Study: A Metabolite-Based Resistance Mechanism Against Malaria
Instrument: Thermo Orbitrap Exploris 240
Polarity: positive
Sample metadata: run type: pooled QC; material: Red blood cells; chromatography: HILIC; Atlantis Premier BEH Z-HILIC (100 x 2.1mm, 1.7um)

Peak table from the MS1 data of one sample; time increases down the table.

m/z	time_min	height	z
759.799	16.75	1.9e5	-
795.157	16.75	1.8e5	-
855.164	16.75	1.8e5	-
892.351	16.76	6.3e5	-
228.195	16.76	4.0e5	-
801.787	16.76	3.3e5	-
798.737	16.76	3.1e5	-
894.702	16.76	3.1e5	-
799.840	16.76	2.9e5	-
801.892	16.76	2.9e5	-
846.552	16.76	2.5e5	-
756.449	16.76	2.3e5	-
840.774	16.76	2.3e5	-
894.819	16.76	2.2e5	1
847.773	16.76	1.5e5	-
897.406	16.76	1.3e5	-
844.996	16.78	6.4e5	-
843.387	16.78	5.4e5	3
800.367	16.78	5.4e5	-
839.440	16.78	4.7e5	-
896.056	16.78	4.6e5	-
846.274	16.78	3.1e5	-
800.945	16.78	2.7e5	-
848.943	16.78	2.6e5	-
794.417	16.78	2.0e5	-
837.107	16.78	1.8e5	-
844.886	16.79	4.8e5	-
795.419	16.79	4.6e5	-
800.472	16.79	4.2e5	-
893.645	16.79	3.7e5	-
838.331	16.79	3.3e5	-
896.584	16.79	3.1e5	-
840.720	16.79	3.0e5	-
891.645	16.79	3.0e5	-
805.311	16.79	2.5e5	-
758.299	16.81	5.6e5	-
797.580	16.81	3.8e5	-
760.600	16.81	3.1e5	-
893.703	16.81	2.6e5	-
888.350	16.81	2.5e5	-
887.586	16.81	2.4e5	-
840.108	16.81	2.3e5	-
850.559	16.81	2.2e5	-
888.703	16.81	2.0e5	-
846.052	16.81	1.9e5	-
805.421	16.81	1.8e5	-
839.498	16.82	3.2e5	-
894.937	16.82	2.2e5	-
847.219	16.82	2.1e5	-
889.056	16.82	1.9e5	-
188.128	16.82	1.8e5	-
845.940	16.82	1.7e5	-
796.369	16.84	4.3e5	-
760.649	16.84	3.5e5	-
800.631	16.84	3.3e5	-
756.350	16.84	2.3e5	-
848.106	16.84	2.3e5	-
800.103	16.84	2.2e5	-
796.526	16.84	2.0e5	-
714.809	16.84	1.7e5	-
793.839	16.84	1.6e5	-
722.382	16.84	1.6e5	-
795.632	16.84	1.3e5	-
842.055	16.85	4.3e5	-
887.232	16.85	2.7e5	-
793.998	16.85	2.4e5	-
805.687	16.85	2.4e5	-
760.299	16.85	2.4e5	-
797.683	16.85	2.2e5	-
723.144	16.85	2.1e5	-
795.260	16.85	1.9e5	-
848.164	16.85	1.9e5	-
801.259	16.85	1.8e5	-
857.869	16.85	1.1e5	-
723.335	16.87	3.7e5	-
890.293	16.87	3.6e5	-
757.702	16.87	3.2e5	-
758.751	16.87	3.0e5	-
887.291	16.87	2.5e5	-
837.274	16.87	2.4e5	-
754.999	16.87	2.2e5	-
847.270	16.87	2.1e5	-
800.842	16.87	2.0e5	-
837.442	16.87	1.7e5	-
144.957	16.87	1.1e5	-
721.431	16.88	3.8e5	-
891.411	16.88	2.9e5	-
799.997	16.88	2.8e5	-
796.685	16.88	2.3e5	-
796.579	16.88	1.9e5	-
839.943	16.88	1.9e5	-
839.165	16.88	1.7e5	-
892.704	16.88	1.7e5	-
836.276	16.88	1.3e5	-
799.944	16.90	3.0e5	-
794.947	16.90	2.3e5	-
759.898	16.90	2.0e5	-
795.788	16.90	1.7e5	-
758.000	16.90	1.4e5	-
893.817	16.90	1.3e5	-
844.384	16.92	5.0e5	-
723.382	16.92	3.3e5	-
756.501	16.92	3.2e5	-
891.586	16.92	2.9e5	-
796.633	16.92	2.4e5	-
847.053	16.92	2.2e5	-
839.221	16.92	2.1e5	-
892.762	16.92	2.1e5	-
756.950	16.92	2.0e5	-
888.880	16.92	1.6e5	-
758.150	16.92	1.5e5	2
721.383	16.93	4.9e5	-
847.107	16.93	1.7e5	-
838.442	16.93	1.6e5	-
887.820	16.93	1.6e5	-
845.718	16.93	1.5e5	-
721.097	16.95	4.0e5	-
779.518	16.95	3.4e5	-
779.700	16.95	2.8e5	-
805.740	16.95	2.5e5	-
723.431	16.95	2.3e5	-
885.687	16.95	2.2e5	-
794.525	16.95	2.0e5	-
688.410	16.95	2.0e5	-
88.574	16.95	1.8e5	-
888.467	16.96	3.0e5	-
839.722	16.96	2.9e5	1
805.846	16.96	2.4e5	-
887.407	16.96	2.3e5	-
888.823	16.96	2.1e5	-
889.117	16.96	1.4e5	-
846.663	16.96	1.2e5	-
889.585	16.98	3.0e5	-
798.999	16.98	2.8e5	-
839.331	16.98	1.9e5	-
887.112	16.98	1.9e5	-
803.522	16.98	1.8e5	-
837.831	16.98	1.8e5	3
793.262	16.98	1.8e5	-
887.172	16.98	1.6e5	-
256.175	16.98	9.8e4	-
891.468	16.99	2.8e5	-
887.526	16.99	2.4e5	-
794.472	16.99	2.1e5	-
858.282	16.99	2.1e5	-
882.410	16.99	1.8e5	-
759.099	16.99	1.5e5	-
793.788	16.99	1.4e5	-
203.223	16.99	1.0e5	-
139.123	16.99	1.0e5	-
840.666	17.01	4.6e5	-
840.277	17.01	4.5e5	-
756.400	17.01	1.9e5	-
885.577	17.01	1.3e5	-
839.387	17.02	2.9e5	-
839.665	17.02	2.9e5	-
839.609	17.02	2.8e5	-
799.787	17.02	2.7e5	-
885.630	17.02	2.4e5	-
688.502	17.02	1.6e5	-
721.240	17.04	5.5e5	-
838.053	17.04	3.5e5	-
885.350	17.04	2.1e5	-
88.562	17.04	1.9e5	-
793.945	17.04	1.9e5	-
802.470	17.04	1.8e5	-
88.568	17.04	1.7e5	-
838.387	17.04	1.7e5	-
848.327	17.04	1.6e5	-
758.051	17.04	1.5e5	-
184.073	17.04	1.2e5	-
797.789	17.05	3.7e5	-
888.057	17.05	3.3e5	-
890.116	17.05	3.1e5	-
887.350	17.05	2.8e5	-
802.313	17.05	2.7e5	-
843.221	17.05	2.6e5	-
846.775	17.05	2.5e5	-
756.651	17.05	2.4e5	-
896.466	17.05	2.3e5	-
755.049	17.05	2.2e5	-
858.226	17.05	1.8e5	-
802.260	17.05	1.8e5	-
798.840	17.05	1.5e5	-
793.155	17.05	1.3e5	-
100.112	17.05	1.1e5	-
844.440	17.07	4.2e5	-
844.718	17.07	3.9e5	-
794.736	17.07	3.3e5	1
799.891	17.07	3.1e5	-
838.219	17.07	3.0e5	-
838.609	17.07	2.5e5	-
723.478	17.07	2.5e5	-
885.743	17.07	2.4e5	-
893.878	17.07	2.4e5	-
887.879	17.07	2.0e5	-
805.423	17.07	1.6e5	-
894.699	17.07	1.4e5	-
88.550	17.07	1.3e5	-
840.499	17.08	5.7e5	-
857.669	17.08	4.3e5	-
795.947	17.08	2.7e5	-
882.521	17.08	2.3e5	-
757.751	17.08	2.0e5	-
888.761	17.08	1.9e5	-
88.585	17.08	1.1e5	-
721.478	17.10	3.1e5	-
891.704	17.10	2.9e5	-
850.503	17.10	2.5e5	-
798.893	17.10	2.3e5	-
802.734	17.10	2.0e5	-
793.260	17.10	2.0e5	-
839.165	17.10	1.8e5	-
850.558	17.10	1.8e5	-
794.155	17.10	1.8e5	-
759.200	17.11	3.8e5	-
798.945	17.11	3.6e5	-
757.001	17.11	3.5e5	-
839.722	17.11	3.1e5	-
839.108	17.11	3.0e5	-
844.774	17.11	2.7e5	1
796.579	17.11	2.4e5	-
795.209	17.11	2.3e5	-
896.408	17.11	2.2e5	-
848.162	17.11	2.1e5	-
890.176	17.11	2.0e5	-
795.526	17.11	1.8e5	-
754.950	17.11	1.7e5	-
896.292	17.11	1.7e5	-
225.126	17.11	1.5e5	-
888.938	17.11	1.5e5	-
93.464	17.11	1.5e5	-
98.968	17.11	1.2e5	-
891.647	17.13	3.2e5	-
800.313	17.13	3.1e5	-
800.418	17.13	2.6e5	-
721.048	17.13	2.6e5	-
779.335	17.13	2.6e5	-
888.409	17.13	2.2e5	-
805.793	17.13	2.2e5	-
837.887	17.13	2.1e5	-
93.494	17.13	1.8e5	-
754.899	17.13	1.7e5	-
845.330	17.13	1.4e5	-
93.501	17.13	1.1e5	-
796.737	17.15	5.1e5	1
779.608	17.15	4.8e5	-
888.115	17.15	4.2e5	-
844.942	17.15	2.8e5	-
894.348	17.15	2.5e5	-
721.526	17.15	2.4e5	-
840.051	17.15	2.3e5	-
847.217	17.15	2.2e5	-
758.350	17.15	2.2e5	-
845.108	17.15	2.1e5	-
794.999	17.15	2.0e5	-
847.053	17.15	1.8e5	-
846.941	17.15	1.6e5	-
798.473	17.16	3.6e5	-
844.218	17.16	3.5e5	3
888.233	17.16	3.0e5	-
893.995	17.16	2.8e5	-
760.349	17.16	2.4e5	-
799.840	17.16	2.0e5	-
857.769	17.16	2.0e5	-
793.208	17.16	1.9e5	-
889.527	17.18	3.6e5	-
805.582	17.18	3.1e5	-
800.102	17.18	2.9e5	-
759.049	17.18	2.6e5	-
796.527	17.18	2.5e5	-
885.408	17.18	2.4e5	1
892.528	17.18	2.3e5	-
760.097	17.18	2.1e5	-
888.821	17.18	1.7e5	-
801.893	17.18	1.2e5	-
759.501	17.19	5.6e5	-
838.887	17.19	5.6e5	-
837.941	17.19	3.7e5	-
890.352	17.19	3.6e5	-
844.662	17.19	3.5e5	-
837.833	17.19	3.2e5	-
894.053	17.19	2.8e5	-
839.665	17.19	2.7e5	-
896.643	17.19	2.3e5	-
756.400	17.19	2.1e5	-
714.642	17.19	2.1e5	-
795.051	17.19	2.0e5	-
845.551	17.19	1.9e5	-
839.831	17.19	1.8e5	-
894.642	17.19	1.6e5	-
887.116	17.19	1.5e5	-
714.725	17.19	1.5e5	-
755.150	17.19	1.4e5	-
836.332	17.19	1.3e5	-
848.219	17.19	1.3e5	-
796.052	17.21	4.1e5	-
794.788	17.21	4.1e5	-
797.843	17.21	3.5e5	-
893.936	17.21	2.9e5	-
793.945	17.21	2.7e5	-
887.997	17.21	2.5e5	-
797.683	17.21	2.3e5	-
797.790	17.21	2.0e5	-
759.900	17.21	1.9e5	-
796.684	17.21	1.9e5	-
802.207	17.21	1.8e5	-
803.208	17.21	1.6e5	-
837.108	17.21	1.6e5	-
850.112	17.21	1.3e5	-
837.663	17.21	1.0e5	-
840.611	17.22	4.4e5	-
798.737	17.22	3.6e5	1
794.314	17.22	3.1e5	-
756.550	17.22	2.8e5	-
795.421	17.22	2.8e5	-
894.466	17.22	2.7e5	-
841.943	17.22	2.6e5	-
857.168	17.22	2.5e5	-
896.702	17.22	2.2e5	-
756.601	17.22	2.1e5	-
843.276	17.22	2.1e5	-
802.469	17.22	2.1e5	-
800.470	17.22	1.9e5	-
805.687	17.22	1.9e5	-
88.556	17.22	1.7e5	-
886.290	17.22	1.6e5	-
756.701	17.22	1.5e5	-
836.219	17.22	1.1e5	-
93.457	17.22	1.0e5	-
800.050	17.24	4.5e5	-
800.155	17.24	4.5e5	-
857.468	17.24	3.8e5	-
797.633	17.24	3.5e5	-
796.473	17.24	3.4e5	-
794.632	17.24	3.2e5	-
840.722	17.24	2.7e5	-
798.053	17.24	2.6e5	-
850.168	17.24	2.5e5	-
894.407	17.24	2.4e5	-
797.580	17.24	2.4e5	-
793.998	17.24	2.3e5	-
846.996	17.24	2.1e5	-
894.524	17.24	2.0e5	-
805.477	17.24	2.0e5	-
190.979	17.24	1.9e5	-
839.887	17.24	1.9e5	-
890.234	17.24	1.7e5	-
192.976	17.24	1.5e5	-
149.952	17.24	1.1e5	-
800.576	17.25	3.7e5	-
894.112	17.25	3.3e5	-
800.260	17.25	2.9e5	-
759.751	17.25	2.9e5	-
844.163	17.25	2.8e5	-
894.288	17.25	2.7e5	-
800.523	17.25	2.5e5	-
885.520	17.25	2.4e5	1
837.219	17.25	2.2e5	-
758.250	17.25	1.9e5	-
892.587	17.25	1.6e5	-
839.330	17.25	1.5e5	-
889.232	17.25	1.3e5	-
88.585	17.25	9.5e4	-
838.832	17.27	5.0e5	-
844.273	17.27	4.2e5	1
885.632	17.27	3.4e5	-
893.057	17.27	3.1e5	-
846.830	17.27	3.0e5	-
800.629	17.27	2.4e5	-
758.501	17.27	2.4e5	-
895.701	17.27	2.2e5	-
882.409	17.27	2.1e5	-
721.049	17.27	2.1e5	-
887.939	17.27	2.0e5	-
805.636	17.27	1.7e5	-
838.610	17.27	1.7e5	-
795.683	17.27	1.5e5	-
837.330	17.27	1.4e5	-
798.684	17.27	1.3e5	-
762.198	17.27	1.2e5	-
857.268	17.28	3.1e5	-
896.525	17.28	2.8e5	-
892.939	17.28	2.7e5	-
888.350	17.28	2.4e5	-
845.662	17.28	2.2e5	-
882.464	17.28	1.9e5	-
795.369	17.28	1.8e5	-
858.226	17.28	1.7e5	-
759.998	17.28	1.6e5	-
893.116	17.30	5.5e5	-
756.651	17.30	2.4e5	-
93.470	17.30	2.1e5	-
885.578	17.30	1.9e5	-
793.156	17.30	1.6e5	-
793.315	17.30	1.5e5	-
858.448	17.30	1.5e5	-
74.060	17.30	1.4e5	-
804.843	17.30	1.2e5	-
845.219	17.30	1.2e5	-
